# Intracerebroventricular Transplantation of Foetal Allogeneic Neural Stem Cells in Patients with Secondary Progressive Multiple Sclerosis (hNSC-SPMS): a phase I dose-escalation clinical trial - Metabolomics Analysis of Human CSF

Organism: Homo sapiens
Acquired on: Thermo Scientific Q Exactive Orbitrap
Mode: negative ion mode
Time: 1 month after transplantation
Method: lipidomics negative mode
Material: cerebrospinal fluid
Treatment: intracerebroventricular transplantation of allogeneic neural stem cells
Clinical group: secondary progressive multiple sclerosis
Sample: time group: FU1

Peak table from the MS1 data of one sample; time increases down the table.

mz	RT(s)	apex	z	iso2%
471.0660	119	7.3e4	1	-
509.0090	119	7.2e4	1	-
173.0242	119	7.2e4	-	-
296.5101	119	6.7e4	-	-
457.0640	119	5.7e4	-	-
397.0663	119	5.6e4	-	-
447.0816	119	5.5e4	-	-
345.0329	119	4.8e4	-	-
279.1637	119	4.6e4	-	-
228.9659	119	4.0e4	-	-
232.9244	119	3.8e4	-	-
493.1241	119	3.5e4	-	-
388.2852	119	3.3e4	-	-
236.9770	119	2.8e4	-	-
280.9820	119	2.5e4	-	-
284.9745	119	2.3e4	-	-
434.0117	119	2.0e4	-	-
341.2080	119	2.0e4	-	-
148.9575	119	1.9e4	-	-
213.0252	119	1.8e4	-	-
169.0159	119	1.8e4	-	-
238.1558	119	1.7e4	-	-
255.1716	119	1.7e4	-	-
272.1505	119	1.3e4	-	-
226.9866	120	1.1e5	-	-
319.0333	120	1.0e5	-	-
419.0505	120	8.5e4	1	-
316.0574	120	7.5e4	-	-
179.9043	120	7.5e4	-	-
595.1008	120	6.6e4	1	-
304.9647	120	6.2e4	-	-
378.0036	120	5.9e4	-	-
745.1381	120	5.7e4	1	-
244.9973	120	5.2e4	-	-
507.1393	120	4.6e4	-	-
154.9463	120	4.5e4	-	-
137.0263	120	4.4e4	-	-
367.2127	120	4.4e4	1	-
509.0640	120	4.1e4	-	-
264.9834	120	3.4e4	-	-
579.0705	120	3.4e4	-	-
581.0489	120	3.3e4	-	-
473.1088	120	3.2e4	-	-
603.0559	120	2.4e4	-	-
158.8579	120	2.4e4	-	-
490.9992	120	2.3e4	-	-
455.0697	120	2.1e4	-	-
150.0549	120	2.0e4	-	-
377.0212	120	1.9e4	-	-
178.5023	120	1.9e4	-	-
499.0720	120	1.9e4	-	-
208.9753	121	4.7e4	-	-
296.5172	121	3.7e4	-	-
222.6832	121	2.9e4	-	-
213.1240	121	2.0e4	-	-
341.0733	121	1.9e4	-	-
343.0521	121	1.7e4	-	-
353.2007	121	4.0e4	-	-
284.1698	121	2.1e4	-	-
266.9625	121	2.0e4	-	-
289.1669	121	1.7e4	-	-
136.0504	121	1.7e4	-	-
145.0760	121	1.6e4	-	-
291.2004	122	7.8e4	-	-
185.0924	122	1.6e4	-	-
397.2258	122	2.0e4	-	-
131.0602	122	1.5e4	-	-
177.0661	123	1.9e4	-	-
192.1023	123	1.6e4	-	-
597.0998	123	1.1e4	-	-
288.1818	123	2.3e4	-	-
281.1510	123	1.7e4	-	-
523.1350	124	4.4e4	-	-
247.1702	124	2.4e4	-	-
701.3334	124	2.0e4	-	-
298.2468	124	1.9e4	-	-
126.9037	124	1.9e4	-	-
223.1198	124	1.8e4	-	-
179.0930	124	1.8e4	-	-
238.1558	124	1.6e4	-	-
287.9946	124	1.6e4	-	-
195.0769	124	1.6e4	-	-
247.1450	124	1.5e4	-	-
176.9802	124	1.4e4	-	-
250.1196	124	1.6e4	-	-
519.2968	124	1.5e4	-	-
329.0734	124	2.2e4	-	-
251.1401	124	1.9e4	-	-
217.1089	124	1.6e4	-	-
154.0499	124	1.4e4	-	-
283.1663	125	1.1e5	-	-
174.1127	125	2.1e4	-	-
203.0932	125	1.3e4	-	-
315.0218	125	2.4e4	-	-
421.2268	125	1.9e4	-	-
189.0067	125	1.7e4	-	-
243.1349	125	1.4e4	-	-
407.2653	125	1.3e4	-	-
311.0629	126	2.2e4	-	-
231.1347	126	1.8e4	-	-
239.2014	126	1.4e4	-	-
180.0771	126	1.4e4	-	-
127.0500	126	1.1e4	-	-
388.2840	126	2.3e4	-	-
390.8814	126	2.0e4	-	-
216.1138	126	1.1e4	-	-
277.1560	126	1.1e4	-	-
168.0016	126	1.0e4	-	-
554.3465	126	3.8e4	-	-
259.1190	126	3.6e4	-	-
323.1899	126	2.0e4	-	-
248.0798	126	1.3e4	-	-
312.5053	126	1.3e4	-	-
229.1441	126	1.0e4	-	-
166.9928	127	1.4e4	-	-
187.0870	127	1.4e4	-	-
192.0771	127	1.3e4	-	-
179.0559	127	1.2e4	-	-
215.0928	127	1.0e4	-	-
227.1075	127	2.0e4	-	-
473.2826	127	1.8e4	-	-
211.1335	127	1.5e4	-	-
365.0315	127	1.5e4	-	-
293.1796	128	1.0e5	1	-
267.1352	128	1.4e4	-	-
327.0941	128	2.6e4	-	-
142.0863	128	1.4e4	-	-
235.1199	128	1.3e4	-	-
226.1196	128	1.3e4	-	-
174.0013	129	1.4e4	-	-
580.3619	129	2.7e4	-	-
600.1096	129	2.6e4	-	-
307.1947	129	1.3e4	-	-
156.1019	129	1.1e4	-	-
573.0905	130	1.7e4	-	-
300.2627	130	1.4e4	-	-
275.1515	130	1.2e4	-	-
240.1606	130	1.2e4	-	-
333.1383	130	4.0e4	-	-
152.0707	130	3.5e4	-	-
305.2156	130	3.4e4	-	-
525.0410	130	2.6e4	-	-
390.3120	130	1.5e4	-	-
439.0686	131	6.9e4	1	-
407.0858	131	4.3e4	-	-
246.1247	131	3.2e4	-	-
635.0368	131	3.1e4	-	-
237.1242	131	2.4e4	-	-
257.2394	131	2.2e4	-	-
168.0435	131	1.9e4	-	-
233.1293	131	1.8e4	-	-
196.0972	131	1.7e4	-	-
507.0483	131	1.6e4	-	-
217.1089	131	1.6e4	-	-
331.0526	131	9.2e4	-	-
425.0699	131	4.7e4	-	-
464.0588	131	2.6e4	-	-
662.0559	131	2.6e4	-	-
322.1777	131	1.8e4	-	-
327.1920	131	1.7e4	-	-
333.2281	131	1.5e4	-	-
254.2207	132	1.9e4	-	-
238.9896	132	1.6e4	-	-
168.0188	132	1.3e4	-	-
171.1018	132	4.9e4	-	-
170.0813	132	3.5e4	-	-
463.0952	133	1.0e5	-	-
321.0624	133	1.0e5	-	-
154.0863	133	8.6e4	-	-
148.8176	133	7.8e4	-	-
242.0382	133	6.3e4	-	-
261.0415	133	5.7e4	-	-
453.0919	133	4.5e4	-	-
224.6719	133	4.2e4	-	-
225.7569	133	4.0e4	-	-
282.9855	133	3.8e4	-	-
209.0303	133	3.7e4	-	-
432.0328	134	1.1e5	-	-
238.6725	134	1.0e5	-	-
297.2436	134	9.0e4	1	-
140.0706	134	9.0e4	-	-
323.0474	134	8.2e4	-	-
433.0298	134	7.6e4	-	-
228.1600	134	6.5e4	-	-
243.0356	134	5.9e4	-	-
596.1016	134	5.5e4	-	-
238.6768	134	5.4e4	-	-
224.1402	134	4.4e4	-	-
284.9744	134	4.2e4	-	-
526.0905	134	4.1e4	-	-
250.1448	134	3.7e4	-	-
132.9749	134	1.7e4	-	-
388.2810	134	6.7e4	-	-
454.0694	134	6.6e4	-	-
355.9988	134	5.7e4	-	-
500.0730	134	5.6e4	-	-
597.1002	134	5.4e4	-	-
493.1242	134	4.9e4	-	-
527.0203	134	4.7e4	-	-
212.1288	134	4.4e4	-	-
501.0874	134	4.2e4	-	-
241.1809	134	3.5e4	-	-
141.0657	134	3.4e4	-	-
418.9586	134	2.7e4	-	-
361.0808	134	2.5e4	-	-
167.0897	134	2.3e4	-	-
267.1716	134	2.3e4	-	-
148.0506	134	1.5e4	-	-
213.1854	135	1.0e5	-	-
221.0486	135	7.7e4	-	-
211.0458	135	5.2e4	-	-
213.1492	135	4.6e4	-	-
302.0227	135	3.5e4	-	-
237.1238	135	2.7e4	-	-
157.0608	135	2.5e4	-	-
152.0706	135	2.2e4	-	-
337.2060	135	2.8e4	-	-
150.0661	136	6.8e4	-	-
235.9789	136	2.6e4	-	-
198.1129	136	3.8e4	-	-
204.1139	136	3.2e4	-	-
279.2333	136	3.1e4	-	-
201.0613	136	1.4e4	-	-
242.2206	136	3.7e4	-	-
203.0287	136	3.7e4	-	-
450.0617	137	8.6e4	-	-
391.0197	137	7.1e4	-	-
433.1022	137	3.9e4	-	-
168.0188	137	3.2e4	-	-
301.1443	137	2.6e4	-	-
299.2591	137	6.3e4	-	-
303.0025	137	5.0e4	-	-
551.0909	137	4.3e4	-	-
613.0757	137	4.1e4	-	-
501.0697	137	3.7e4	-	-
147.0292	138	8.3e4	-	-
509.0825	138	8.1e4	-	-
179.0193	138	6.9e4	-	-
493.0693	138	6.3e4	-	-
136.9720	138	4.3e4	-	-
581.0693	138	3.9e4	-	-
280.9820	138	3.8e4	-	-
195.0144	138	3.7e4	-	-
193.0350	138	1.1e5	-	-
207.0872	138	7.9e4	-	-
169.0336	138	7.5e4	-	-
153.0021	138	7.0e4	-	-
133.9847	138	6.9e4	-	-
151.9873	138	5.4e4	-	-
135.0471	138	5.0e4	-	-
171.1130	138	3.1e4	-	-
1357.2504	138	3.0e4	-	-
249.0289	138	2.8e4	-	-
277.1842	138	2.7e4	-	-
152.9845	138	2.5e4	-	-
281.9802	138	2.4e4	-	-
152.9671	139	1.0e5	-	-
434.3202	139	7.0e4	-	-
655.0683	139	6.1e4	-	-
154.9462	139	5.0e4	-	-
169.0160	139	3.2e4	-	-
282.9809	139	3.1e4	-	-
220.9954	139	3.0e4	-	-
213.0252	139	2.9e4	-	-
143.0701	139	2.8e4	-	-
219.1132	139	2.7e4	-	-
242.1396	139	2.2e4	-	-
359.0475	140	1.1e5	-	-
507.1391	140	9.6e4	-	-
287.0446	140	9.6e4	-	-
490.9970	140	9.3e4	-	-
203.0290	140	4.9e4	-	-
508.0309	140	4.9e4	-	-
262.1559	140	4.7e4	-	-
464.0962	140	4.2e4	-	-
226.1441	140	4.0e4	-	-
505.0177	140	4.0e4	-	-
266.9625	140	3.7e4	-	-
465.0929	140	3.7e4	-	-
191.0820	140	3.2e4	-	-
417.2100	140	3.1e4	-	-
315.0831	140	2.8e4	-	-
154.0973	140	1.8e4	-	-
453.0376	140	1.0e5	-	-
164.8204	140	9.8e4	-	-
148.8202	140	8.3e4	-	-
479.1084	140	7.8e4	-	-
305.9639	140	6.8e4	-	-
418.9592	140	6.3e4	-	-
306.9613	140	6.1e4	-	-
274.9719	140	5.9e4	-	-
527.0208	140	5.4e4	-	-
345.0321	140	5.2e4	-	-
565.0180	140	5.1e4	-	-
488.1083	140	4.6e4	-	-
517.0302	140	4.2e4	-	-
656.0689	140	4.2e4	-	-
582.1044	140	4.2e4	-	-
291.1976	140	3.7e4	-	-
539.0941	140	3.3e4	-	-
210.1242	140	3.0e4	-	-
506.0153	140	2.9e4	-	-
210.1129	140	2.3e4	-	-
244.9973	141	1.1e5	-	-
437.0252	141	1.0e5	-	-
603.0888	141	6.6e4	-	-
434.0115	141	5.3e4	-	-
302.0229	141	2.6e4	-	-
493.1242	142	4.7e4	-	-
397.2447	142	4.5e4	-	-
208.1083	142	2.6e4	-	-
147.0553	142	2.3e4	-	-
312.0990	143	1.0e5	-	-
473.1090	143	4.4e4	-	-
215.0092	143	3.6e4	-	-
279.1719	143	3.5e4	-	-
214.1444	143	3.3e4	-	-
177.1024	143	3.1e4	-	-
204.1140	143	3.0e4	-	-
203.0291	144	4.9e4	-	-
202.0290	144	8.5e4	-	-
598.0812	144	5.0e4	-	-
185.1540	145	8.8e4	-	-
223.1446	145	8.6e4	-	-
148.0757	145	7.5e4	-	-
202.9871	145	6.5e4	-	-
578.0680	145	5.7e4	-	-
218.0061	145	9.9e4	-	-
238.9565	145	9.2e4	-	-
159.9448	145	8.6e4	-	-
164.8178	145	6.6e4	-	-
179.9042	145	6.0e4	-	-
225.7568	145	4.6e4	-	-
173.0243	145	4.3e4	-	-
431.0174	145	4.2e4	-	-
192.1138	145	4.2e4	-	-
137.0263	145	4.1e4	-	-
511.0070	146	1.1e5	-	-
662.0559	146	8.4e4	-	-
362.2631	146	4.5e4	-	-
436.2056	147	5.8e4	-	-
212.1287	147	5.4e4	-	-
595.1204	147	4.2e4	-	-
554.3465	147	9.0e4	-	-
192.9805	147	4.9e4	-	-
599.1307	147	4.8e4	-	-
193.0346	148	3.9e4	-	-
126.9036	148	2.6e4	-	-
391.0191	148	7.3e4	-	-
213.1492	148	4.9e4	-	-
580.3616	149	6.0e4	-	-
507.0485	149	5.1e4	-	-
193.0978	149	3.6e4	-	-
155.0814	149	3.1e4	-	-
130.0397	149	2.2e4	-	-
663.0561	149	5.2e4	-	-
221.1290	149	4.5e4	-	-
177.1023	149	3.5e4	-	-
433.1026	149	3.4e4	-	-
638.0336	150	6.4e4	-	-
197.1291	150	4.4e4	-	-
157.0346	150	3.3e4	-	-
493.0689	150	8.9e4	-	-
525.0407	150	5.3e4	-	-
152.0085	150	2.3e4	-	-
439.0691	151	7.5e4	-	-
441.0659	151	6.3e4	-	-
188.1287	151	3.6e4	-	-
434.0115	151	3.2e4	-	-
567.0886	151	1.1e5	-	-
140.0705	151	1.0e5	-	-
355.0005	151	6.5e4	-	-
613.0752	152	8.2e4	-	-
225.7569	152	7.3e4	-	-
152.0048	152	6.5e4	-	-
358.9930	153	1.0e5	-	-
243.0355	153	9.1e4	-	-
355.9987	153	8.3e4	-	-
148.8181	153	8.0e4	-	-
253.2169	154	1.1e5	-	-
168.0400	154	7.8e4	-	-
211.1086	154	4.7e4	-	-
449.0806	155	1.1e5	-	-
460.8424	155	1.0e5	-	-
339.0018	155	9.7e4	-	-
735.0959	155	7.8e4	-	-
393.0704	155	1.0e5	-	-
167.0816	155	6.0e4	-	-
159.9748	155	6.0e4	-	-
673.1495	156	1.0e5	-	-
236.9918	156	6.1e4	-	-
851.2190	156	5.8e4	-	-
377.0391	156	4.8e4	-	-
849.2200	157	1.1e5	-	-
909.1875	157	1.0e5	-	-
226.9869	157	6.0e4	-	-
150.0662	157	1.1e5	-	-
365.2671	157	1.0e5	-	-
417.3227	157	8.6e4	-	-
303.0030	157	8.0e4	-	-
